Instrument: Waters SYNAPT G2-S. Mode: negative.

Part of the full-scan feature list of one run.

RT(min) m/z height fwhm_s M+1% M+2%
9.40 871.544 2.6e3 9 - -
9.40 793.412 2.4e3 59 49 -
9.40 687.335 8.5e2 8 - -
9.40 821.497 8.2e2 15 - -
9.40 743.395 7.6e2 15 - -
9.40 929.475 7.3e2 10 - -
9.40 943.477 6.9e2 12 - -
9.40 638.331 6.9e2 7 - -
9.40 534.293 6.6e2 12 - -
9.40 682.632 6.2e2 9 - -
9.40 791.361 5.4e2 11 - -
9.40 682.357 4.9e2 9 - -
9.42 544.265 2.3e3 6 - -
9.42 435.250 2.1e3 6 - -
9.42 662.331 1.8e3 7 - -
9.42 612.252 1.1e3 4 - -
9.42 761.563 1.1e3 13 41 -
9.42 776.537 7.9e2 7 - -
9.42 909.488 7.2e2 12 - -
9.42 694.392 6.8e2 8 - -
9.42 827.413 6.6e2 6 - -
9.42 801.544 6.3e2 19 - -
9.42 812.576 6.0e2 15 - -
9.42 718.537 5.3e2 15 - -
9.43 467.277 2.0e3 6 - -
9.43 741.380 1.4e3 33 - -
9.43 896.561 1.0e3 53 - -
9.43 926.502 9.9e2 44 - -
9.43 481.310 8.1e2 9 - -
9.43 767.397 6.8e2 12 - -
9.43 776.402 5.8e2 8 - -
9.45 925.488 8.9e2 10 - -
9.45 434.238 8.8e2 12 - -
9.45 811.529 8.7e2 23 - -
9.45 403.205 7.9e2 11 - -
9.45 596.296 7.4e2 16 - -
9.45 938.529 5.7e2 10 - -
9.47 749.387 2.0e3 22 - -
9.47 926.519 9.7e2 11 - -
9.47 504.308 8.6e2 71 - -
9.47 899.493 8.2e2 47 - -
9.47 736.369 8.2e2 23 - -
9.49 875.491 3.3e3 57 - -
9.49 293.210 2.9e3 8 - -
9.49 727.367 7.9e2 11 - -
9.49 790.594 6.8e2 7 - -
9.49 648.348 6.7e2 14 - -
9.49 753.560 5.8e2 10 - -
9.49 946.491 5.6e2 10 - -
9.49 424.292 5.3e2 11 - -
9.50 653.300 2.6e3 8 41 -
9.50 900.502 1.5e3 39 - -
9.50 861.439 1.3e3 48 - -
9.50 951.531 1.3e3 13 - -
9.50 638.364 9.3e2 5 - -
9.50 594.279 9.0e2 16 - -
9.50 942.476 8.6e2 16 - -
9.50 806.574 8.3e2 13 - -
9.50 485.267 6.6e2 5 - -
9.50 737.387 6.2e2 8 - -
9.50 839.421 5.8e2 7 - -
9.50 744.403 5.8e2 7 - -
9.50 998.513 5.1e2 16 - -
9.52 572.299 3.2e3 6 - -
9.52 609.324 1.2e3 11 - -
9.52 674.361 9.5e2 34 - -
9.52 660.349 6.8e2 14 - -
9.52 415.225 5.9e2 6 - -
9.52 788.518 5.8e2 11 - -
9.52 847.526 5.0e2 26 - -
9.52 954.539 4.9e2 14 - -
9.52 835.427 4.7e2 14 - -
9.55 425.258 3.9e3 5 - -
9.55 493.293 3.4e3 8 29 -
9.55 417.220 2.3e3 6 - -
9.55 820.499 2.3e3 40 - -
9.55 373.203 1.8e3 8 - -
9.55 750.388 1.2e3 16 - -
9.55 192.082 1.2e3 44 - -
9.55 461.267 1.1e3 9 - -
9.55 872.530 1.0e3 8 - -
9.55 899.485 9.2e2 13 - -
9.55 1062.774 9.2e2 21 - -
9.55 99.926 9.2e2 105 - -
9.55 295.227 8.1e2 7 - -
9.55 808.523 5.5e2 9 - -
9.55 632.355 5.3e2 7 - -
9.55 929.483 4.8e2 5 - -
9.57 739.237 3.2e3 5 29 -
9.57 983.528 1.3e3 44 - -
9.57 1020.772 1.2e3 13 - -
9.57 711.370 9.7e2 71 - -
9.57 899.579 8.1e2 10 - -
9.57 911.514 5.8e2 13 - -
9.57 732.373 4.8e2 9 - -
9.58 283.264 2.0e3 16 - -
9.58 927.522 1.5e3 12 46 -
9.58 852.484 1.2e3 9 - -
9.58 315.049 1.1e3 7 - -
9.58 850.441 1.1e3 33 - -
9.58 385.172 8.9e2 43 - -
9.58 419.256 8.0e2 10 - -
9.58 241.011 7.6e2 8 - -
9.58 811.423 7.6e2 22 - -
9.58 953.482 5.6e2 14 - -
9.60 317.212 3.8e3 4 - -
9.60 303.200 3.3e3 18 28 -
9.60 469.283 2.0e3 4 - -
9.60 567.330 1.7e3 26 - -
9.60 997.511 1.3e3 22 - -
9.60 866.439 6.5e2 11 - -
9.60 1063.778 6.0e2 14 - -
9.62 544.265 3.5e3 4 - -
9.62 1122.585 3.1e3 5 - -
9.62 1023.542 2.8e3 6 - -
9.62 1067.608 2.8e3 3 - -
9.62 961.479 8.5e2 14 - -
9.62 879.450 8.4e2 59 - -
9.62 935.475 6.0e2 10 - -
9.62 953.548 5.9e2 14 - -
9.62 216.854 5.7e2 21 - -
9.62 751.403 4.5e2 6 - -
9.63 779.397 1.7e3 42 - -
9.63 513.309 1.4e3 4 - -
9.63 864.452 1.0e3 7 - -
9.65 632.318 3.1e3 5 - -
9.65 1043.610 2.7e3 5 61 -
9.65 664.346 2.1e3 34 - -
9.65 868.504 5.7e2 10 - -
9.65 680.341 5.6e2 8 - -
9.67 351.221 3.2e3 7 - -
9.67 848.540 2.1e3 7 - -
9.67 810.526 1.8e3 13 - -
9.67 781.410 8.8e2 28 - -
9.67 112.986 8.6e2 21 - -
9.67 823.417 8.4e2 18 - -
9.67 796.531 7.9e2 15 - -
9.67 831.498 7.7e2 18 - -
9.67 795.517 7.1e2 24 - -
9.69 732.372 9.1e2 38 - -
9.69 939.507 8.3e2 34 - -
9.69 568.333 8.2e2 19 - -
9.69 851.446 7.3e2 17 - -
9.69 866.506 5.2e2 9 - -
9.70 820.508 3.2e3 19 - -
9.70 438.263 3.2e3 4 - -
9.70 592.265 2.9e3 5 - -
9.70 624.349 6.4e2 10 - -
9.73 925.495 1.3e3 31 - -
9.73 901.507 1.2e3 12 - -
9.73 984.535 6.6e2 18 - -
9.73 833.605 6.4e2 14 - -
9.73 793.510 6.3e2 12 - -
9.75 953.536 1.4e3 18 45 -
9.75 891.486 1.3e3 6 - -
9.75 851.560 1.0e3 41 - -
9.75 665.349 9.6e2 18 - -
9.75 425.089 8.6e2 11 - -
9.75 775.600 8.5e2 7 - -
9.75 857.606 7.3e2 29 - -
9.75 721.501 6.0e2 7 - -
9.75 606.340 5.3e2 7 - -
9.75 296.616 5.1e2 12 - -
9.77 981.516 3.1e3 49 - -
9.77 416.283 2.3e3 4 - -
9.77 423.288 2.3e3 48 - -
9.77 788.523 1.5e3 12 71 -
9.77 625.333 1.0e3 8 57 -
9.77 850.445 8.8e2 26 - -
9.77 676.348 7.0e2 16 - -
9.78 594.281 3.8e3 4 - -
9.78 395.247 2.9e3 6 - -
9.78 820.497 2.3e3 5 - -
9.78 902.518 1.3e3 58 - -
9.78 596.393 1.2e3 28 - -
9.78 909.492 9.5e2 54 - -
9.78 664.381 7.2e2 12 - -
9.78 610.333 6.7e2 13 - -
9.78 536.371 6.1e2 20 - -
9.78 743.392 5.7e2 17 - -
9.80 321.210 2.6e3 8 - -
9.80 725.386 2.6e3 35 - -
9.80 678.361 1.4e3 21 39 -
9.80 724.394 1.4e3 6 - -
9.80 816.552 1.2e3 32 - -
9.80 530.315 1.1e3 16 - -
9.80 951.508 9.5e2 39 - -
9.80 592.325 9.3e2 6 - -
9.80 718.356 7.9e2 29 - -
9.80 507.315 7.0e2 11 - -
9.80 878.550 6.4e2 12 - -
9.82 510.284 2.7e3 6 - -
9.82 554.324 2.2e3 7 - -
9.82 982.520 1.7e3 42 - -
9.82 966.523 1.5e3 46 - -
9.82 317.210 1.2e3 4 - -
9.82 537.318 9.1e2 13 - -
9.82 694.392 8.7e2 23 - -
9.82 735.372 8.7e2 39 - -
9.82 795.425 8.0e2 19 - -
9.82 780.401 7.5e2 5 - -
9.82 843.510 6.7e2 11 - -
9.82 727.399 5.6e2 14 - -
9.82 870.526 5.3e2 9 - -
9.82 876.570 4.3e2 8 - -
9.83 337.059 3.2e3 6 - -
9.83 163.034 2.2e3 6 - -
9.83 997.792 1.8e3 5 - -
9.83 487.261 8.8e2 7 - -
9.83 395.153 8.8e2 4 - -
9.83 720.408 7.3e2 14 - -
9.83 980.504 7.0e2 40 - -
9.83 899.568 6.1e2 10 - -
9.83 934.493 5.8e2 20 - -
9.83 935.472 5.7e2 14 - -
9.83 597.396 5.6e2 12 - -
9.85 1052.788 3.3e3 5 - -
9.85 307.224 2.3e3 8 - -
9.85 269.212 1.9e3 9 - -
9.85 439.273 1.7e3 6 - -
9.85 897.559 7.3e2 15 - -
9.85 889.463 6.8e2 7 - -
9.85 857.672 6.8e2 16 - -
9.85 708.406 5.3e2 13 - -
9.87 409.235 3.9e3 10 18 -
9.87 585.340 1.1e3 11 - -
9.87 869.524 1.0e3 41 - -
9.87 942.473 8.5e2 16 - -
9.87 903.522 7.3e2 17 68 -
9.87 1167.867 6.4e2 33 - -
9.87 924.508 6.4e2 30 - -
9.87 822.446 6.2e2 13 - -
9.87 534.293 5.5e2 15 - -
9.87 880.453 5.5e2 13 - -
9.87 335.225 4.8e2 12 - -
9.89 481.298 1.3e3 7 - -
9.89 739.404 9.8e2 41 - -
9.89 536.298 9.4e2 9 - -
9.89 117.929 9.4e2 103 - -
9.89 961.486 6.8e2 33 - -
9.89 789.419 6.6e2 13 - -
9.89 734.388 5.3e2 12 - -
9.89 678.397 5.3e2 13 - -
9.89 331.263 5.2e2 13 - -
9.91 900.502 1.8e3 20 60 -
9.91 878.506 1.1e3 41 - -
9.91 891.495 9.3e2 6 - -
9.93 967.536 3.7e3 51 - -
9.93 305.248 2.4e3 4 - -
9.93 614.331 1.9e3 6 - -
9.93 907.477 1.8e3 18 45 -
9.93 638.366 1.2e3 14 - -
9.93 901.545 9.5e2 33 - -
9.93 379.210 8.0e2 6 - -
9.93 923.510 7.4e2 39 - -
9.93 391.225 6.5e2 5 - -
9.93 919.485 5.4e2 10 - -
9.93 767.488 5.0e2 8 - -
9.93 838.590 4.8e2 9 - -
9.95 965.520 3.1e3 57 - -
9.95 951.537 2.7e3 57 - -
9.95 704.377 1.7e3 31 54 -
9.95 889.572 1.2e3 23 - -
9.95 497.288 1.1e3 8 - -
9.95 796.516 8.2e2 33 - -
9.95 424.290 7.1e2 19 - -
9.95 216.854 7.0e2 20 - -
9.95 726.543 6.8e2 10 - -
9.95 628.233 5.8e2 7 - -
9.95 830.517 5.2e2 19 - -
9.95 844.506 5.2e2 8 - -
9.97 948.513 2.0e3 50 - -
9.97 979.500 1.2e3 61 - -
9.97 893.484 8.9e2 18 - -
9.97 492.309 7.6e2 4 - -
9.97 927.522 7.1e2 17 - -
9.97 796.579 6.4e2 15 - -
9.97 849.535 5.2e2 9 - -
9.98 317.212 2.2e3 6 - -
9.98 968.541 1.9e3 52 64 -
9.98 724.403 1.3e3 11 - -
9.98 897.493 9.4e2 8 - -
9.98 719.534 8.0e2 29 - -
10.00 411.215 1.7e3 4 - -
10.00 891.487 1.4e3 10 - -
10.00 726.392 1.1e3 52 - -
10.00 899.580 9.8e2 17 - -
10.00 632.355 9.7e2 40 53 -
10.00 479.257 9.1e2 8 - -
10.00 904.517 8.9e2 46 - -
10.00 786.527 8.7e2 104 - -
10.00 523.314 8.6e2 5 - -
10.00 281.227 8.5e2 6 - -
10.00 845.479 6.3e2 5 - -
10.02 963.506 3.7e3 50 53 -
10.02 814.557 2.9e3 9 - -
10.02 815.553 2.5e3 27 - -
10.02 489.277 2.3e3 10 - -
10.02 902.504 1.2e3 16 - -
10.02 690.360 8.2e2 24 - -
10.02 880.601 6.9e2 27 - -
10.02 793.536 6.7e2 6 - -
10.02 922.498 6.2e2 32 - -
10.02 762.417 6.1e2 25 - -
10.02 879.590 5.5e2 21 - -
10.03 898.488 1.7e3 21 57 -
10.03 622.334 1.7e3 20 30 -
10.03 626.217 1.3e3 6 - -
10.03 490.357 1.0e3 25 - -
10.03 620.356 6.7e2 23 - -
10.05 847.432 2.4e3 20 - -
10.05 613.334 1.7e3 15 - -
10.05 610.335 1.4e3 7 - -
10.05 953.543 1.3e3 47 - -
10.05 706.391 1.2e3 46 53 -
10.05 889.456 9.3e2 12 - -
10.05 702.398 7.2e2 17 - -
10.05 817.560 7.1e2 27 - -
10.05 692.376 6.4e2 21 - -
10.05 751.399 6.1e2 8 - -
10.05 915.519 5.9e2 8 - -
10.07 534.262 2.2e3 6 - -
10.07 878.490 1.4e3 9 - -
10.07 676.346 1.1e3 26 - -
10.07 824.443 8.7e2 33 - -
10.07 683.343 7.9e2 6 - -
10.07 642.362 7.8e2 51 - -
10.07 903.517 7.7e2 11 - -
10.07 946.492 5.7e2 10 - -
10.07 899.565 5.5e2 11 - -
10.10 947.511 3.5e3 57 - -
10.10 429.296 3.3e3 5 - -
10.10 871.546 2.6e3 9 - -
10.10 301.217 1.8e3 7 - -
10.10 1076.787 1.6e3 8 - -
10.10 907.483 1.4e3 16 - -
10.10 952.546 1.2e3 26 - -
10.10 816.439 1.0e3 21 43 -
10.10 1021.795 9.9e2 8 - -
10.10 522.391 9.4e2 42 - -
10.10 863.451 7.0e2 19 - -
10.10 816.533 6.7e2 14 - -
10.10 833.603 6.7e2 12 - -
10.10 987.488 4.9e2 9 - -
10.11 530.323 2.9e3 5 - -
10.11 640.346 1.0e3 8 - -
10.11 852.491 7.7e2 10 - -
10.11 997.512 7.4e2 13 - -
10.11 896.559 6.8e2 28 - -
10.13 888.448 1.0e3 18 - -
10.13 794.500 1.0e3 17 - -
10.13 880.502 6.5e2 14 - -
10.15 874.459 1.4e3 12 - -
10.15 893.497 9.1e2 34 - -
10.15 660.350 9.0e2 11 - -
10.15 581.347 6.4e2 17 - -
10.17 739.400 1.3e3 29 - -
10.18 903.500 7.6e2 17 - -
10.18 933.502 6.5e2 6 - -
10.18 899.523 5.6e2 19 - -
10.20 530.303 3.4e3 5 - -
10.20 608.318 3.4e3 8 - -
10.20 481.256 3.1e3 4 - -
10.20 552.329 2.6e3 27 31 -
10.20 814.560 2.3e3 5 - -
10.20 816.570 2.1e3 5 44 -
10.20 800.543 2.0e3 10 - -
10.20 989.689 1.8e3 4 58 -
10.20 888.460 1.3e3 23 - -
10.20 584.356 1.2e3 5 - -
10.20 826.472 1.0e3 27 - -
10.20 878.556 1.0e3 26 56 -
10.20 675.271 7.2e2 8 - -
10.20 862.508 7.0e2 29 - -
10.22 864.564 1.8e3 25 - -
10.22 610.267 1.1e3 4 - -
10.22 899.580 1.1e3 17 - -
10.22 652.381 1.0e3 13 - -
10.22 858.470 9.6e2 28 - -
10.22 758.387 8.5e2 13 - -
10.22 678.397 7.7e2 23 - -
10.22 660.387 7.4e2 22 - -
10.22 740.405 6.9e2 17 - -
10.22 717.521 6.7e2 10 - -
10.22 745.407 6.7e2 6 - -
10.22 112.985 6.4e2 5 - -
10.22 662.365 5.8e2 10 - -
10.22 904.568 5.2e2 5 - -
10.23 610.334 2.8e3 6 - -
10.23 1023.639 2.0e3 3 - -
10.23 873.550 9.3e2 15 - -
10.23 725.390 8.6e2 15 - -
10.23 496.367 7.8e2 17 - -
10.23 674.365 6.2e2 22 - -
10.25 596.294 2.3e3 4 - -
10.25 533.290 8.8e2 7 - -
10.25 746.384 5.6e2 16 - -
10.28 849.452 2.5e3 41 - -
10.28 495.308 9.4e2 14 - -
10.28 562.347 6.8e2 8 - -
